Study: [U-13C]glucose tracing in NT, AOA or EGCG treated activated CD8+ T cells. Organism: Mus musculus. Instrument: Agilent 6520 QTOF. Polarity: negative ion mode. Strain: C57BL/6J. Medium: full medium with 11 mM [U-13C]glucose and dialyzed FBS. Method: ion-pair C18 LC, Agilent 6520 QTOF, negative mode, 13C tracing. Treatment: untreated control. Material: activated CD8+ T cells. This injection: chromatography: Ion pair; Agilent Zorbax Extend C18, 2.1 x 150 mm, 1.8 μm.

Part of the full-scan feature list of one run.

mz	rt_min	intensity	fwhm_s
500.810	6.41	1.3e4	3
426.856	6.41	9.1e3	3
404.874	6.41	8.1e3	3
266.905	6.41	5.8e3	5
284.916	6.41	2.3e4	4
620.769	6.41	1.6e4	3
740.728	6.41	1.2e4	2
358.869	6.41	1.1e4	7
762.710	6.41	9.8e3	3
882.672	6.41	4.9e3	2
609.780	6.41	4.7e3	3
598.787	6.42	2.0e4	4
478.827	6.42	1.7e4	6
860.687	6.42	5.7e3	2
549.798	6.42	4.7e3	2
718.745	6.42	1.5e4	4
838.705	6.42	8.7e3	3
527.817	6.42	6.1e3	4
587.796	6.42	5.6e3	4
958.665	6.42	4.8e3	3
198.917	6.43	2.3e4	4
516.826	6.43	6.3e3	3
756.744	6.43	5.9e3	2
647.776	6.43	5.2e3	3
707.755	6.43	4.8e3	3
216.928	6.43	7.0e4	4
336.887	6.43	4.1e4	4
576.805	6.43	4.1e4	2
696.764	6.43	3.2e4	2
456.846	6.43	3.2e4	3
816.722	6.43	1.9e4	2
625.794	6.43	1.1e4	2
936.682	6.43	9.1e3	2
636.785	6.43	8.3e3	3
865.712	6.43	6.6e3	2
925.692	6.43	5.4e3	2
876.703	6.43	5.3e3	2
1056.641	6.43	5.1e3	2
318.875	6.43	4.7e3	6
96.970	6.43	3.0e5	7
194.946	6.43	1.4e5	2
176.935	6.43	7.6e4	2
314.905	6.43	5.6e4	2
78.959	6.43	4.2e4	4
434.864	6.43	3.8e4	2
554.823	6.43	3.7e4	2
674.781	6.43	2.7e4	2
794.741	6.43	1.9e4	2
914.700	6.43	1.3e4	1
614.803	6.43	1.1e4	2
685.773	6.43	1.0e4	2
734.761	6.43	8.8e3	1
565.814	6.43	8.5e3	2
745.753	6.43	8.0e3	2
1034.659	6.43	7.3e3	1
805.733	6.43	7.2e3	2
210.962	6.43	6.8e3	1
854.720	6.43	6.7e3	2
985.670	6.43	5.2e3	2
974.680	6.43	5.0e3	1
723.771	6.43	4.8e3	1
292.069	6.44	9.9e4	2
193.025	6.44	2.3e4	1
295.078	6.44	2.2e4	2
111.020	6.44	1.7e4	2
191.019	6.44	1.2e4	2
196.036	6.44	5.8e3	2
112.023	6.44	5.4e3	2
294.075	6.44	4.2e4	2
291.064	6.44	6.4e3	2
283.053	6.45	4.7e5	3
282.049	6.45	2.6e4	3
221.053	6.45	2.9e5	2
223.050	6.45	9.2e4	2
220.049	6.45	1.8e4	2
222.049	6.45	6.5e3	2
185.076	6.46	7.7e4	2
379.145	6.46	3.4e4	2
231.081	6.46	2.9e4	2
92.034	6.46	2.1e4	2
378.147	6.46	1.2e4	2
123.048	6.46	1.0e4	2
118.041	6.46	9.6e3	3
167.065	6.46	9.0e3	2
149.055	6.46	5.4e3	2
446.975	6.46	5.1e3	2
642.751	6.46	5.0e3	3
61.021	6.46	5.0e3	2
1033.988	6.46	8.0e3	24
299.069	6.47	3.4e4	2
248.967	6.48	4.7e3	6
955.972	6.50	5.6e3	6
195.032	6.56	1.5e4	3
292.068	6.56	1.5e4	3
294.075	6.56	5.6e3	3
244.023	6.57	5.2e4	4
266.004	6.58	2.5e4	3
246.029	6.58	2.1e4	4
385.963	6.58	9.0e3	2
248.036	6.58	8.7e3	4
247.032	6.58	8.4e3	3
268.011	6.58	1.1e4	3
287.986	6.58	5.3e3	2
270.016	6.58	4.7e3	3
315.081	6.58	1.9e4	2
130.048	6.58	1.7e4	3
319.094	6.58	9.4e3	2
320.097	6.58	5.7e3	2
146.046	6.59	6.2e5	3
148.053	6.59	2.6e5	3
150.059	6.59	1.0e5	3
149.056	6.59	9.6e4	3
151.062	6.59	4.2e4	3
317.087	6.59	1.6e4	2
318.091	6.59	7.4e3	2
103.059	6.59	5.2e3	3
128.035	6.59	1.9e4	3
102.056	6.59	1.4e4	3
448.016	6.60	5.0e3	2
328.058	6.60	1.1e4	3
330.064	6.61	6.9e3	3
657.124	6.61	6.2e3	2
306.077	6.61	6.8e5	2
308.083	6.61	4.1e5	2
310.090	6.61	1.6e5	2
311.092	6.61	6.0e4	2
312.094	6.61	2.4e4	2
637.148	6.61	1.9e4	2
635.141	6.61	1.5e4	2
659.129	6.61	7.0e3	2
641.159	6.61	6.7e3	2
406.058	6.62	6.2e3	3
382.075	6.62	6.1e3	2
404.052	6.63	9.6e3	2
426.035	6.63	2.5e4	4
428.041	6.63	1.6e4	4
430.047	6.63	6.2e3	4
545.994	6.63	5.5e3	4
194.946	6.64	5.3e4	7
176.935	6.65	2.8e4	7
118.050	6.65	1.6e4	3
216.028	6.65	9.8e3	2
554.822	6.66	7.5e3	7
238.011	6.66	7.2e3	2
696.763	6.67	4.8e3	5
336.887	6.68	1.1e4	12
216.928	6.68	2.2e4	6
456.846	6.68	7.3e3	6
576.804	6.68	6.3e3	6
164.956	6.69	1.3e4	5
955.972	6.69	5.5e3	7
198.917	6.70	7.5e3	5
96.970	6.71	1.2e5	7
434.864	6.71	1.1e4	7
314.905	6.71	1.9e4	7
112.986	6.71	1.8e5	8
68.996	6.71	4.3e4	8
78.959	6.71	2.2e4	7
251.989	6.75	1.8e4	6
253.996	6.75	8.8e3	6
254.999	6.75	6.2e3	6
371.947	6.76	5.2e3	5
133.033	6.77	1.2e5	3
289.056	6.77	1.8e4	4
232.013	6.77	1.1e4	4
233.017	6.77	7.3e3	5
132.030	6.77	6.3e5	3
134.037	6.77	2.9e5	3
135.040	6.77	2.0e5	3
136.043	6.77	7.8e4	3
88.040	6.77	1.1e4	3
115.005	6.77	7.9e3	3
288.053	6.77	7.5e3	3
292.066	6.77	7.0e3	4
287.049	6.78	1.8e4	4
290.059	6.78	1.5e4	4
291.063	6.78	1.1e4	3
230.007	6.78	2.2e4	4
113.989	6.82	4.7e3	5
78.959	6.83	1.7e4	5
164.956	6.83	6.9e3	4
112.986	6.84	1.8e5	5
96.969	6.84	9.8e4	6
306.076	6.87	3.2e4	2
308.082	6.87	2.2e4	2
172.000	6.87	9.5e3	7
310.088	6.87	7.0e3	2
189.051	6.87	6.7e3	2
213.049	6.87	4.7e3	2
265.020	6.87	2.2e4	2
1033.988	6.87	1.1e4	3
243.039	6.88	1.0e5	2
313.113	6.88	3.1e4	2
251.063	6.88	1.3e4	2
145.062	6.88	5.7e5	2
127.051	6.88	1.9e4	2
357.049	6.89	1.3e4	1
405.142	6.89	1.3e4	1
574.186	6.89	4.7e3	1
237.092	6.90	1.2e6	6
475.191	6.92	4.4e5	6
104.035	6.93	8.8e3	2
336.071	6.95	2.1e4	9
337.066	6.96	1.3e4	9
410.099	6.97	8.9e3	10
335.069	6.98	2.1e5	9
497.173	6.98	9.0e4	9
499.170	6.98	1.1e4	9
412.115	6.98	1.0e4	5
305.079	6.99	6.9e3	5
498.175	7.00	1.9e4	9
757.253	7.00	1.4e4	6
131.046	7.03	9.0e4	2
132.044	7.03	5.6e3	2
617.129	7.03	5.5e3	2
114.019	7.03	4.8e3	2
229.023	7.04	1.7e4	2
579.207	7.04	7.2e3	2
251.004	7.04	5.9e3	2
388.148	7.05	1.2e4	2
345.079	7.05	1.2e4	3
494.194	7.05	3.5e4	3
302.101	7.07	1.5e5	2
354.072	7.07	7.3e4	3
305.111	7.07	6.2e4	2
357.080	7.07	3.2e4	3
242.080	7.07	2.4e4	2
292.072	7.07	1.3e4	3
245.090	7.07	9.1e3	2
370.088	7.07	6.8e3	3
295.081	7.07	5.9e3	3
301.053	7.10	5.3e3	3
96.969	7.13	7.0e4	37
194.946	7.15	1.4e4	8
216.927	7.15	9.0e3	6
154.027	7.15	5.0e3	4
176.935	7.15	7.7e3	8
164.956	7.15	8.3e3	8
314.904	7.15	4.9e3	6
78.959	7.17	1.3e4	12
274.104	7.19	6.3e3	2
334.006	7.20	6.1e3	2
292.080	7.21	4.1e4	3
312.025	7.21	1.8e4	3
315.035	7.21	7.9e3	2
214.048	7.21	1.1e5	3
217.058	7.22	4.5e4	3
282.036	7.22	4.7e3	3
397.114	7.22	1.1e4	2
400.124	7.22	4.9e3	2
313.134	7.24	4.7e3	3
168.043	7.24	7.2e4	6
228.064	7.25	2.1e5	5
594.195	7.25	1.0e4	3
777.261	7.25	5.4e3	3
280.035	7.25	6.2e4	7
829.233	7.25	6.5e3	3
218.035	7.25	1.4e4	7
646.167	7.25	1.1e4	4
220.032	7.26	4.9e3	7
955.972	7.29	7.4e3	17
225.062	7.37	2.4e5	3
215.033	7.37	8.8e4	3
277.033	7.37	3.9e4	3
191.019	7.37	2.0e4	5
132.030	7.37	8.6e3	4
231.081	7.37	7.3e3	3
193.026	7.37	3.6e4	6
179.056	7.37	2.2e4	3
237.091	7.37	1.0e4	3
194.029	7.37	8.9e3	6
195.032	7.38	1.7e4	5
196.036	7.38	9.4e3	5
320.074	7.38	6.8e3	2
323.077	7.39	5.0e3	5
259.970	7.40	4.7e3	8
140.011	7.41	3.4e4	8
237.988	7.41	1.2e4	7
451.125	7.52	9.7e3	6
389.125	7.54	4.8e3	6
293.062	7.77	8.7e3	5
173.104	7.77	1.3e5	4
271.081	7.77	1.9e4	5
369.197	7.77	1.6e4	3
248.962	7.77	1.4e4	5
347.215	7.77	1.1e4	3
445.191	7.77	7.7e3	3
383.192	7.77	6.6e3	4
401.089	7.77	6.4e3	5
131.082	7.77	6.2e3	4
287.096	7.77	5.5e3	4
241.091	7.78	1.1e4	5
619.303	7.78	6.9e3	3
521.326	7.78	6.4e3	2
209.080	7.78	5.9e3	5
154.062	7.86	4.0e4	3
268.054	7.87	6.3e3	3
145.098	7.88	8.9e3	3
265.043	7.90	1.0e4	13
164.956	7.92	5.1e3	16
336.069	8.06	2.0e4	3
333.058	8.06	7.7e3	3
191.019	8.09	9.7e3	6
637.140	8.09	8.5e3	3
633.126	8.10	7.9e3	4
613.151	8.10	1.1e5	3
611.145	8.10	8.5e4	3
617.163	8.10	3.8e4	3
193.026	8.10	1.8e4	5
635.133	8.10	1.1e4	5
195.032	8.12	7.7e3	6
425.080	8.14	2.7e4	3
427.086	8.14	1.8e4	3
429.091	8.14	7.4e3	2
450.069	8.30	7.1e3	5
445.053	8.31	6.0e3	6
552.093	8.43	5.3e3	5
550.087	8.44	1.8e4	5
248.963	8.44	5.9e3	2
192.928	8.46	6.8e3	2
340.858	8.47	5.7e3	2
146.933	8.47	1.1e4	1
190.928	8.47	7.9e3	2
304.909	8.48	7.6e3	3
159.979	8.51	8.9e3	11
158.978	8.52	5.3e4	11
272.959	8.52	3.8e4	8
114.989	8.52	8.6e3	12
386.939	8.52	9.4e3	7
388.938	8.52	4.9e3	7
160.976	8.53	8.3e3	10
262.929	8.53	4.8e3	8
340.946	8.54	5.7e3	9
226.966	8.54	5.3e3	12
955.972	8.56	7.1e3	14
190.928	8.76	8.7e3	16
146.938	8.77	7.9e3	19
174.956	8.92	4.8e4	10
434.872	8.92	4.7e3	6
304.914	8.93	1.7e4	6
320.886	8.95	4.8e3	12
154.974	10.46	9.3e3	24
230.956	10.47	1.0e4	11
248.961	10.48	1.1e4	39
180.973	10.48	5.3e4	8
206.972	10.48	4.3e4	6
256.955	10.48	9.0e3	10
274.960	10.48	6.9e3	7
